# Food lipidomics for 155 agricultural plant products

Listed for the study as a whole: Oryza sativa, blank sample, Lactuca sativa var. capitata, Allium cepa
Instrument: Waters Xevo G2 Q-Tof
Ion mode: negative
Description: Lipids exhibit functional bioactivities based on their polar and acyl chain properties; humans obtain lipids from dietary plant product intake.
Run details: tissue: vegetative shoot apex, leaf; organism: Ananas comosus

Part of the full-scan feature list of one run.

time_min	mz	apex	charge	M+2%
9.09	693.446	2.8e2	-	-
9.09	243.957	2.1e2	-	-
9.10	221.842	3.4e2	-	-
9.10	319.228	2.0e2	-	-
9.12	221.845	3.7e2	-	-
9.12	115.001	2.6e2	-	-
9.12	121.041	2.4e2	-	-
9.12	697.481	7.6e2	1	-
9.12	322.719	4.9e2	-	-
9.12	144.878	4.6e2	-	-
9.12	133.012	4.0e2	-	-
9.12	300.204	2.7e2	-	-
9.12	255.824	2.6e2	-	-
9.13	672.472	6.8e2	-	-
9.13	671.473	6.6e2	-	-
9.13	199.806	3.7e2	-	-
9.13	106.042	3.5e2	-	-
9.13	139.006	2.1e2	-	-
9.13	1008.824	5.4e2	-	-
9.14	142.884	5.9e2	-	-
9.14	219.847	4.0e2	-	-
9.14	159.896	2.0e2	-	-
9.14	1007.864	5.6e2	-	-
9.14	324.712	2.4e2	-	-
9.15	144.883	6.7e2	-	-
9.15	101.936	2.7e2	-	-
9.15	182.836	2.4e2	-	-
9.15	492.107	2.1e2	-	-
9.15	146.966	5.2e2	-	-
9.16	673.483	6.7e2	-	-
9.16	1008.855	6.1e2	-	-
9.16	697.472	4.7e2	1	-
9.16	199.803	2.2e2	-	-
9.16	124.053	1.9e2	-	-
9.18	197.808	7.3e2	-	-
9.18	734.459	2.7e2	-	-
9.18	997.822	2.8e2	-	-
9.19	284.919	4.5e2	-	-
9.19	699.494	3.1e2	-	-
9.19	695.468	7.3e2	-	-
9.20	133.015	5.3e2	-	-
9.20	693.458	2.1e2	-	-
9.20	324.717	2.4e2	-	-
9.20	113.001	3.7e2	-	-
9.20	148.053	2.8e2	-	-
9.20	224.898	2.4e2	-	-
9.20	430.635	1.9e2	-	-
9.21	255.826	4.2e2	-	-
9.23	1024.832	4.6e2	-	-
9.23	221.845	3.7e2	-	-
9.23	999.816	2.2e2	-	-
9.24	130.040	3.1e2	-	-
9.24	127.052	2.7e2	-	-
9.24	124.053	2.7e2	-	-
9.24	160.844	2.0e2	-	-
9.24	1009.850	3.4e2	-	-
9.24	115.001	2.2e2	-	-
9.24	674.486	2.1e2	-	-
9.24	219.845	6.1e2	-	-
9.25	672.469	3.9e2	-	-
9.25	322.726	2.2e2	-	-
9.26	159.980	3.8e2	-	-
9.26	997.827	4.4e2	-	-
9.26	191.019	2.4e2	-	-
9.27	673.477	6.9e2	-	-
9.27	699.489	3.5e2	-	-
9.27	123.057	2.9e2	-	-
9.27	134.034	2.7e2	-	-
9.27	102.933	2.3e2	-	-
9.27	998.829	4.0e2	-	-
9.28	124.049	2.0e2	-	-
9.28	101.935	3.6e2	-	-
9.29	695.462	6.1e2	-	-
9.29	182.839	2.8e2	-	-
9.29	344.189	2.8e2	-	-
9.29	736.485	2.0e2	-	-
9.29	148.053	3.7e2	-	-
9.29	430.629	2.5e2	-	-
9.29	693.457	3.3e2	-	-
9.29	322.711	3.1e2	-	-
9.31	144.886	5.6e2	-	-
9.31	698.488	1.9e2	-	-
9.31	257.819	3.5e2	-	-
9.32	695.470	8.3e2	-	-
9.32	106.044	3.1e2	-	-
9.32	199.806	2.1e2	-	-
9.32	300.204	3.2e2	-	-
9.33	106.038	2.0e2	-	-
9.33	320.718	4.4e2	-	-
9.33	139.006	1.9e2	-	-
9.34	197.808	3.9e2	-	-
9.34	142.887	3.4e2	-	-
9.35	146.968	4.7e2	-	-
9.35	257.815	3.0e2	-	-
9.36	144.884	6.2e2	-	-
9.36	300.209	2.6e2	-	-
9.36	123.059	2.4e2	-	-
9.36	695.468	4.4e2	-	-
9.36	255.818	2.9e2	-	-
9.36	134.035	2.2e2	-	-
